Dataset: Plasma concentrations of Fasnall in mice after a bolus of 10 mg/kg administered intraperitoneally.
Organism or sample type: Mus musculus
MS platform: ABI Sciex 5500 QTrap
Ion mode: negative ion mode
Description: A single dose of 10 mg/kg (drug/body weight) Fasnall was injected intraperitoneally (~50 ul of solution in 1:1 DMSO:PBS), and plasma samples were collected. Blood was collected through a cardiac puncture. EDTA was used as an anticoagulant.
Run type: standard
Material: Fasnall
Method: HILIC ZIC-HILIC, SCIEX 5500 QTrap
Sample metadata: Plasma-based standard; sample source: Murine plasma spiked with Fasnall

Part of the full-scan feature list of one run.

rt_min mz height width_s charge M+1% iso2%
1.35 227.202 6.2e3 22 - - -
1.43 255.230 4.5e4 43 - - -
1.45 253.217 6.8e3 21 - - -
1.48 269.249 5.1e3 18 - - -
1.51 143.108 1.7e4 121 - - -
1.73 88.052 8.6e3 111 - - -
2.58 73.030 2.1e4 118 - - -
3.04 62.033 4.2e6 75 - - -
3.10 87.009 6.6e5 12 - - -
3.10 71.014 6.9e3 10 - - -
3.13 44.998 1.4e6 122 - - -
3.17 59.014 5.2e5 75 - - -
3.17 59.015 6.8e4 75 - - -
3.72 147.045 7.2e3 11 - - -
4.06 147.045 1.1e3 4 - - -
4.10 78.960 3.1e2 7 - - -
4.63 78.960 3.5e2 5 - - -
4.88 78.960 8.8e1 9 - - -
5.10 120.012 9.1e3 9 - - -
5.52 120.012 1.4e4 6 - - -
5.65 99.009 1.7e3 41 - - -
5.84 79.957 4.8e2 11 - - -
5.87 78.960 2.1e2 23 - - -
5.95 120.012 1.0e4 17 - - -
6.16 88.040 2.0e3 7 - - -
6.25 102.056 6.4e3 12 - - -
6.31 128.035 1.2e3 10 - - -
6.42 79.957 1.2e5 12 - - -
6.57 88.040 7.1e3 14 - - -
6.57 128.035 2.5e3 9 - - -
6.65 115.004 4.5e3 20 - - -
6.75 73.033 2.3e4 13 - - -
6.78 99.009 3.3e3 16 - - -
6.81 120.012 2.5e4 9 - - -
6.81 115.004 2.7e3 11 - - -
6.87 120.012 6.9e3 7 - - -
6.87 128.035 4.3e2 9 - - -
6.99 87.009 1.2e3 22 - - -
7.02 115.004 7.7e3 15 - - -
7.27 74.007 1.1e3 17 - - -
7.30 71.014 2.3e4 15 - - -
7.30 120.012 1.3e4 8 - - -
7.36 115.004 6.9e4 11 - - -
7.36 71.014 2.1e4 7 - - -
7.46 120.012 9.6e3 7 - - -
7.55 120.012 1.3e4 9 - - -
7.64 120.012 1.3e4 9 - - -
8.19 71.014 5.0e3 24 - - -
8.19 87.009 1.8e3 46 - - -
9.02 173.009 1.7e4 56 - - -
10.77 87.009 1.8e3 49 - - -
